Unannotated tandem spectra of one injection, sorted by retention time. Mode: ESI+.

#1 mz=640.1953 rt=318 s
640.1961 75
623.3157 100
622.3427 4
622.3128 11
567.2517 14
566.2489 6
511.2186 4
511.1875 10
510.1932 11
454.1214 5

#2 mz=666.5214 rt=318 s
666.5193 25
649.3437 3
621.3165 28
608.4635 100
590.4510 5
509.1815 4
184.0730 5

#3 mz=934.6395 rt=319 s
934.6370 100
805.4941 3
749.4243 15
731.4150 4
693.3561 7
637.2977 3
581.2400 4
527.2967 6
471.2304 3
415.1821 2

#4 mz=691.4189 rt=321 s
691.4093 61
413.2645 100
301.1412 31

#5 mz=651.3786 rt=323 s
651.3837 100
633.4476 2
595.3173 67
539.2574 11
287.1295 2
253.1208 8
231.0764 6
215.1421 8
175.0107 2
159.0806 11

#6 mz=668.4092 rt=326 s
668.4105 29
651.3793 100
623.3483 13
610.4706 8
595.3183 26
539.2626 5
309.1811 5
253.1234 7
215.1446 5
159.0798 9

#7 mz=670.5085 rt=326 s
653.4395 100
533.3788 10
519.3672 6
515.3692 3
413.3259 4
385.2938 4
119.0856 23

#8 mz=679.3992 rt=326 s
677.3578 2
621.3491 4
185.0753 19
184.0726 100
59.0628 7

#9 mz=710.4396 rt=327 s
710.4349 100
693.3910 1
675.5434 1
651.5074 1
637.2944 1
623.3730 1
595.4977 1
569.4482 1
88.1132 2
59.0624 2

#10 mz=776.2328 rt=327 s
776.2305 100
741.1945 35
503.1074 32
445.1191 48
429.0882 43
371.1008 79
355.0688 63
341.0165 25
297.0819 14
281.0504 30

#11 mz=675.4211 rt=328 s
675.4220 100
673.2648 1
657.6161 1
657.5370 3
493.5039 1
265.2760 1
264.2773 1
184.0738 10

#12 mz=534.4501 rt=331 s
534.4471 100
517.3441 10
475.3192 4
439.1508 3
439.1316 7
363.1714 2
363.1629 5
229.1465 2
88.1134 49
88.0820 4

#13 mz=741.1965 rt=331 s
741.2045 100
503.1156 27
503.0973 64
429.0809 52
415.0343 26
355.0638 24
341.0147 29
295.0880 11
281.0460 63
147.0642 18

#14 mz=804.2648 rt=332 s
804.2592 100
787.5339 7
717.4420 2
689.6468 2
414.2680 4
413.2659 5
221.1810 7
220.1763 18
219.1717 20
184.0716 5

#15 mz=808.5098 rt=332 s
808.5151 100
728.5987 13
710.5920 37
623.5022 5
601.5172 1
566.5501 2
548.5383 9
530.5293 3
264.2673 5
207.9976 2

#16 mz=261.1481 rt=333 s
201.0611 47
184.0914 18
160.0318 54
159.0460 25
159.0339 21
141.0017 31
140.0017 31
99.9766 53
98.9822 26
98.9722 100

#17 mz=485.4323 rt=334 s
485.4309 100
468.4396 3
468.3571 2
467.4550 2
467.2993 2
384.3327 1
284.2809 2
265.2691 2
256.2639 5
59.0627 27

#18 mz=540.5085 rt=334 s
540.5040 100
523.5386 4
523.4476 10
505.4903 5
505.4537 3
491.4529 12
463.4447 3
301.1437 5
245.1433 3
59.0626 15

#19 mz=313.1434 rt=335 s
313.1458 49
295.1731 4
239.0845 4
239.0678 4
205.0833 26
170.0835 5
149.0224 100
121.0295 6
91.0551 90
88.1126 3

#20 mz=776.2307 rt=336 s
776.2315 100
741.1957 10
503.1039 11
445.1208 13
429.0891 15
371.1016 25
355.0710 24
341.0192 9
297.0850 4
281.0511 11

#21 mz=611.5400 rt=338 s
611.5389 100
609.6155 1
551.3267 18
495.2643 8
439.2015 10
383.1383 3
327.0793 1
289.2888 1
269.2219 1
59.0639 1

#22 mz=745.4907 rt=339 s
745.4960 100
728.4728 10
727.5584 1
672.4041 1
630.5457 2
560.5232 2
312.2596 2
219.1728 54
184.0729 6
163.1115 3

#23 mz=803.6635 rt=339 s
800.9993 3
786.5342 50
785.5264 2
730.4700 9
221.1805 33
220.1776 90
219.1741 100
204.1459 3
203.1426 3

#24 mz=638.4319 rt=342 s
638.4322 31
621.3107 100
565.2474 15
509.1856 20
453.1222 5
354.1917 2
335.1746 4
279.1130 3
223.0515 3
88.1127 6

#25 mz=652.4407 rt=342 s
652.4474 100
650.4601 9
635.3596 80
341.3031 3
301.1404 8
102.1272 16

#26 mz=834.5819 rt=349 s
776.5820 3
754.6138 10
736.6107 26
649.5188 100
574.5585 7
427.3766 5
262.2500 3
184.0725 4

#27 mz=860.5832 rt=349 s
780.6310 36
762.6220 100
713.4442 5
675.6240 10
675.5338 72
653.5480 8
600.5694 24
582.5704 5
264.2672 8
207.9987 8

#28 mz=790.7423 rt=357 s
649.5101 9
605.5402 100
604.5365 21
603.5326 16
404.3867 2
369.3489 4

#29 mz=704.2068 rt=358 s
702.3313 3
686.5682 6
685.5641 5
185.0753 18
184.0729 100
124.9999 8
86.0978 3

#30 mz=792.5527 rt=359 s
792.5546 100
775.5499 3
651.5316 15
607.5450 13
606.5441 4
605.5397 7
603.5349 24
493.3878 2
370.3531 2
184.0731 10

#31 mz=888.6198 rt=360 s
870.6313 8
830.5688 72
790.6362 3
708.5771 3
703.6675 2
703.5637 100
628.5348 8
627.5332 3
546.5224 6
184.0735 7

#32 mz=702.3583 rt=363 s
684.5651 23
604.5339 7
561.4844 100
522.5166 7
364.2603 6
339.2898 12
313.2722 4
265.2708 5
264.2664 4
184.0726 33

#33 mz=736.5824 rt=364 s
736.5731 100
734.2553 1
734.2238 1
719.5587 1
693.4555 2
595.4856 7
577.5291 1
573.4999 1
184.0744 13
164.0058 1

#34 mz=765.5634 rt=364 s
707.5397 8
624.5043 100
623.5013 16
603.5333 2
338.2764 7
337.2729 8

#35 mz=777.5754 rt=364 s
636.5054 4
592.5368 100
591.5328 15
184.0725 5

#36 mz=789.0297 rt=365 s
647.5016 3
604.5372 48
603.5320 100
352.2849 3
339.2888 3
265.2517 2

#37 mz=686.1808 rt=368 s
686.1838 100
429.0888 14
373.0790 4
371.1007 36
355.0706 52
297.0833 10
281.0516 20
266.9986 5
223.0638 11
207.0317 3

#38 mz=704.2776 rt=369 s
686.5514 3
282.2792 4
185.0768 14
184.0731 100

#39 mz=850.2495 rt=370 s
850.2512 100
815.2151 38
519.1390 9
503.1073 15
445.1206 43
429.0901 34
371.1021 66
355.0709 72
341.0190 21
281.0520 21

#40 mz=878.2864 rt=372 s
878.2788 100
860.6058 3
798.6395 25
780.6332 66
636.5805 3
618.5749 13
600.5687 16
578.5203 4
577.5135 2
262.2530 4

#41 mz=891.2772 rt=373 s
891.2734 100
874.5854 22
873.5785 4
833.5849 2
832.5865 1
706.5802 37
705.5795 9
614.5566 47
613.5538 19
59.0629 5

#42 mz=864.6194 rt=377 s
806.5683 100
766.6478 3
679.5637 21
184.0733 9

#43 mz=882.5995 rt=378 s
882.6023 100
865.5804 12
605.5502 80
184.0736 9

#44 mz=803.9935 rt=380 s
786.5644 41
785.6364 15
745.4736 33
688.6296 20
623.6185 15
618.5544 70
605.5520 38
604.5423 14
587.5403 35
184.0725 100

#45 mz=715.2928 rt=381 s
698.4650 6
600.5009 100
574.5203 17
574.4827 78
573.4836 33
314.2801 16
313.2722 25
184.0734 28

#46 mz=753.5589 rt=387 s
735.5948 100
694.5103 37
627.5369 37
612.5011 7
580.5382 33
573.5432 39
570.5208 17
555.5269 8
265.2696 8
264.2701 10

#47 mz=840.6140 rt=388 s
782.5692 37
699.5311 15
655.5649 100
184.0723 4

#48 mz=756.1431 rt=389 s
738.6156 18
738.5797 90
697.4976 12
614.5303 9
600.5073 12
599.5212 13
576.5285 44
572.4850 10
558.5303 42
184.0733 100

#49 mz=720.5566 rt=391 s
720.5530 100
718.2565 2
703.5334 2
579.5263 1
541.4816 12
523.4715 44
313.2740 22
285.2425 20
184.0730 32

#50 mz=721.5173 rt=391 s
542.4847 29
541.4820 6
524.4753 87
523.4693 25
314.2765 26
313.2735 28
286.2451 20
285.2417 28
185.0758 18
184.0728 100

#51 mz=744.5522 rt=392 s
744.5591 100
726.5861 71
603.5269 83
602.5217 10
601.5168 6
582.5411 7
564.5338 29
546.5226 22
264.2678 12
184.0722 6

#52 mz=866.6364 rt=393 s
808.5829 95
725.5453 3
681.5798 100
184.0729 9

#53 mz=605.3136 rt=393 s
605.3117 100
588.4617 1
575.3078 28
403.2384 1
347.1789 2
337.2642 1
267.2659 1
265.2545 1
117.0123 5
95.0870 1

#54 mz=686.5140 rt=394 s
686.5126 100
545.4889 11
391.2799 11
390.2797 9
388.2551 6
311.2575 7
309.2482 6
299.2625 12
297.2434 10
279.1558 6

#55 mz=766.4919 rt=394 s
764.0880 2
625.5179 100
623.5280 2
339.2896 18
330.2795 3
203.1794 2

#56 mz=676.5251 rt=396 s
676.5174 100
535.4959 14
534.4929 2
392.2849 7
391.2784 10
390.2761 8
312.2580 3
287.2493 9
286.2458 16
285.2417 12

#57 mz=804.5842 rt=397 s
746.5682 100
619.5677 5
605.5460 18
184.0726 13

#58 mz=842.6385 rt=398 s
784.5834 100
657.5788 61
184.0724 10

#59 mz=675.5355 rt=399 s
657.5076 10
534.4967 74
391.2803 61
390.2759 55
365.2634 23
364.2590 23
312.2613 49
311.2578 44
286.2460 81
285.2424 100

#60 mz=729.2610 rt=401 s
711.5950 100
710.5919 42
567.5573 11
566.5555 6
549.5452 32
548.5372 25
531.5331 10
530.5333 7
265.2729 12
264.2686 30

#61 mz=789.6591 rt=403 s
772.6124 3
731.6038 79
730.4859 2
605.5471 5
604.5369 100
603.5316 10
184.0724 21

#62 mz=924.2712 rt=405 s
924.2695 100
890.6320 16
889.2252 16
810.6812 6
792.6667 14
445.1191 15
429.0875 21
371.1008 25
355.0697 23
341.0172 7

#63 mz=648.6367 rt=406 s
648.6331 17
630.6197 100
612.5994 12
600.6260 2
600.6011 2
481.3781 2
282.2774 7
264.2677 27
252.2685 4

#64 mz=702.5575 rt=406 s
684.5302 15
561.5167 91
560.5172 14
392.2829 34
391.2799 63
390.2753 46
314.2784 16
313.2655 69
312.2614 100
311.2559 71

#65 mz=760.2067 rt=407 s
758.1597 27
577.5179 5
504.3436 5
496.3397 10
185.1669 6
185.0648 5
184.9605 7
184.8558 8
184.0718 100
124.9994 10

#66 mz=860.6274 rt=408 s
800.5550 7
800.5190 14
761.6064 22
760.6040 25
760.5820 53
760.5583 24
675.6164 11
675.5925 43
184.0717 100
124.9996 10

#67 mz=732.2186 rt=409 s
714.6094 12
713.6010 25
551.5493 7
550.5426 4
549.5381 3
266.2723 4
265.2725 5
264.2635 3
185.0757 6
184.0733 100

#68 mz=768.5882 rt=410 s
768.5785 100
760.5785 11
627.5351 62
184.0733 13

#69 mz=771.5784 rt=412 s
760.5813 100
753.6047 80
723.4927 12
630.5447 35
629.5398 8
628.5379 7
599.4982 9
591.5541 31
573.5445 21
184.0727 50

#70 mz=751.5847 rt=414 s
733.5312 10
610.5269 77
609.5235 6
485.2867 11
484.2804 8
391.2797 61
390.2765 70
388.2917 6
362.2768 100
361.2733 94

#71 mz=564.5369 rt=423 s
546.5294 100
528.5309 7
528.5036 5
280.2679 6
264.2722 6
262.2524 54
252.2654 3
250.2588 3
250.2529 3

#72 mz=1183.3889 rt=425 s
1183.3861 100
1177.7141 9
1173.2576 12
1123.7288 8
1120.6975 16
1120.3596 38
1087.3363 9
1050.1963 10
993.6535 8
937.1057 10

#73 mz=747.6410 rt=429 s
606.5438 100
605.5389 22
604.5350 20
603.5451 2
185.0767 7
184.0732 62

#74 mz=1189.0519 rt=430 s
1189.0597 20
1184.0460 7
1183.7178 37
1183.3856 100
1177.7053 8
1139.3702 8
1120.6930 14
1120.3656 36
1050.2117 6
937.1003 8

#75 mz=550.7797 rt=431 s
534.5193 100
264.2672 4
152.1041 11

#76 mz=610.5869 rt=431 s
610.5842 100
592.5650 77
575.4927 10
574.5521 22
562.5524 7
534.5173 3
282.2771 4
264.2686 29
252.2688 6
59.0625 14

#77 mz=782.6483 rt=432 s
780.1503 4
723.4906 40
641.5497 99
627.5320 7
620.5937 100
602.5800 62
599.5009 28
577.5258 7
184.0726 45

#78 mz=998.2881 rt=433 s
998.2856 100
963.2526 15
519.1367 3
503.1059 9
445.1186 15
429.0879 17
371.0998 24
355.0692 20
341.0167 6
281.0497 6

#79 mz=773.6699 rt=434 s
755.6225 100
611.5786 6
593.5704 50
592.5675 10
577.5755 6
575.5589 40
574.5560 8
563.5610 8
265.2718 10
264.2683 13

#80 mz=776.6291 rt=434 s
774.0841 5
758.5484 11
635.5399 57
508.2824 16
392.2921 85
385.2733 100
307.2997 9
294.3163 7
185.0760 5
184.0728 17

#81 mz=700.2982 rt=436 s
559.5071 54
390.2828 99
339.2831 25
313.2780 52
311.2575 100
59.0607 7

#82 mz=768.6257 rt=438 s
750.6219 52
709.5104 40
627.5294 100
588.5709 20
585.5118 3
570.5630 5
563.5345 9
341.3053 6
262.2535 10
184.0716 6

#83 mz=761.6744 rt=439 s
759.1959 5
743.6273 6
186.0773 12
185.0758 35
184.0729 100
124.9996 3

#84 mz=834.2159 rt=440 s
834.2144 100
445.1200 12
429.0881 9
371.1003 24
355.0695 22
341.0168 5
281.0476 6
266.9987 2
223.0622 3
184.0728 3

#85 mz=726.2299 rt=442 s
683.5017 6
587.5479 14
585.5228 34
462.3066 15
444.2918 7
390.2732 39
388.2760 22
388.2632 15
339.2851 100
337.2728 26

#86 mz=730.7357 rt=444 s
712.5507 11
589.5494 98
588.5430 10
392.2841 40
391.2809 58
390.2773 36
341.2964 64
340.2935 100
339.2893 70
338.2770 11

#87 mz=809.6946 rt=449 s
791.6586 100
647.6183 8
629.6068 49
628.6045 10
613.6117 3
611.5969 17
610.5923 3
265.2728 9
264.2695 13
262.2534 3

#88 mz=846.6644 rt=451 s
788.6160 100
661.6124 83
184.0738 10

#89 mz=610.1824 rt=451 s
610.1837 100
577.1257 3
575.5067 3
489.0573 3
415.0379 7
400.9842 9
355.0703 69
281.0517 15
266.9992 12
221.0844 14

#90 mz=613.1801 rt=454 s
613.1810 100
577.5102 3
358.0699 13
357.0689 14
356.0723 11
355.0689 6
283.0528 3
282.0486 3
268.9953 3
221.0858 4

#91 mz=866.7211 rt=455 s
866.7133 100
808.6614 3
790.6542 13
779.5683 2
681.5814 10
628.6048 5
610.5907 1
262.0504 2
184.0737 4
59.0630 1

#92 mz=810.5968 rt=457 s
810.5998 100
792.6611 16
751.5258 14
648.6274 9
630.6130 9
629.6058 2
627.5317 9
612.5992 2
605.5468 3
184.0723 2

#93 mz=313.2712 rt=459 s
296.1934 5
239.2400 6
239.0703 10
212.0904 9
205.0852 36
149.0245 100
95.0883 7
91.0544 79
71.0837 5
57.0716 16

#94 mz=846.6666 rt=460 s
829.6937 2
788.6146 100
661.6118 45
184.0735 10

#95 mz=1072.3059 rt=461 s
1072.3113 100
1037.2708 12
519.1429 2
503.1041 4
445.1224 9
429.0880 7
371.0985 12
355.0712 14
341.0189 4
281.0516 4

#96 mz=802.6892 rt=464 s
784.6546 100
640.6159 9
622.6030 32
621.5984 11
605.5492 14
604.5925 25
603.5867 9
265.2716 7
264.2681 7
184.0726 8

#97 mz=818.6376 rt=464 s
818.6458 49
801.6642 65
783.6536 100
760.5829 19
633.5798 8
621.5992 29
620.5960 6
603.5887 25
602.5862 4
264.2664 7

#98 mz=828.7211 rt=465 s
811.6838 4
810.6716 100
768.5213 5
666.6383 25
648.6224 37
647.6169 9
630.6096 24
629.6050 8
265.2711 5
264.2680 6

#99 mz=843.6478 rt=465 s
826.6750 74
808.6658 100
664.6215 4
646.6121 33
630.6184 3
628.6013 25
616.6007 5
264.2682 7

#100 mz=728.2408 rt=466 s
710.5492 11
587.5563 14
587.5328 12
462.3026 9
390.2750 48
339.2895 100
337.2705 3
305.2773 4
292.2965 7

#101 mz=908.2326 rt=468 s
908.2386 100
519.1335 2
445.1184 14
429.0894 11
371.1027 19
355.0696 17
341.0167 5
281.0490 5
267.0021 2
223.0660 2

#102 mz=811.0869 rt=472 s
793.6725 14
792.6688 100
648.6285 10
631.6230 6
630.6171 68
614.6231 4
612.6074 24
600.6069 4
282.2797 5
264.2686 29

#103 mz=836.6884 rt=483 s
836.6766 100
818.6848 50
777.5941 8
674.6390 2
656.6319 21
653.6030 3
638.6229 6
264.2681 5
262.2518 2

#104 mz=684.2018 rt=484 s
684.2025 100
429.0883 30
400.9874 2
355.0689 13
341.0178 18
295.1037 1
281.0517 3
266.9979 2
221.0833 5
207.0319 3

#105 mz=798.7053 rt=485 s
780.6719 100
636.6347 9
618.6164 47
600.6072 12
282.2802 2
264.2695 19

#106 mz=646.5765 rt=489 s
646.5673 86
629.5525 22
628.6030 100
611.5469 6
610.5935 9
342.3118 4
341.3030 5
287.2379 5
264.2695 18
262.2522 17

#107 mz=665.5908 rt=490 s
665.5880 100
648.5583 26
630.5526 85
367.3240 7
366.3099 13
365.3144 8
343.3159 6
342.3108 12
340.2916 8
339.2880 13

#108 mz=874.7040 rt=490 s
816.6462 100
689.6423 38
184.0728 9

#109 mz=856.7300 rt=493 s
856.7282 100
838.7014 40
780.6663 10
694.6611 3
676.6497 11
675.6480 4
659.5967 9
658.6392 8
657.6401 3
618.6207 5

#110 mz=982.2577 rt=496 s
982.2589 100
519.1408 2
503.1088 2
445.1203 10
429.0898 6
371.1004 15
355.0700 12
341.0179 4
297.0830 1
281.0518 3

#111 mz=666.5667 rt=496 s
666.5643 9
649.5659 3
648.6281 100
631.5568 3
630.6193 30
618.6180 10
547.4691 3
282.2803 4
264.2677 28
252.2678 6

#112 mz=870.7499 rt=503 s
870.7435 100
867.9622 2
812.6984 14
794.6857 43
650.6444 3
632.6329 19
614.6224 5
264.2677 4
184.0725 4
59.0628 5

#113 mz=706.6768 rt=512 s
706.6785 32
689.5654 15
601.5164 87
573.4847 84
435.3459 73
409.3295 100
407.3148 67
263.2327 7
184.0720 11
59.0624 3

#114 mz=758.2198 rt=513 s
758.2198 100
503.1081 16
429.0882 12
415.0344 6
355.0695 7
341.0176 9
281.0511 20
221.0829 5
207.0319 2
147.0655 2

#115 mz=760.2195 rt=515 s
760.2203 100
505.1081 6
504.1110 2
431.0843 3
429.0884 2
343.0165 2
283.0476 3
282.0514 2
281.0498 6
184.0726 14

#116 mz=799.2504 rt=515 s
799.2512 100
781.6656 18
780.6587 10
658.6176 20
657.6030 11
618.6160 15
409.3605 23
407.3498 16
184.0706 24
59.0660 11

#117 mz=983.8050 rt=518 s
983.8146 10
966.7867 100
923.6146 4
700.5377 8
698.5049 4
587.5347 19
561.5251 18
308.2925 26
282.2786 33
280.2615 8

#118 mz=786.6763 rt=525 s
768.6295 5
645.6177 32
518.3585 8
397.3673 4
395.3522 100
392.2926 49
307.2990 4
294.3155 3
184.0736 3

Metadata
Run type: pooled QC
Dataset: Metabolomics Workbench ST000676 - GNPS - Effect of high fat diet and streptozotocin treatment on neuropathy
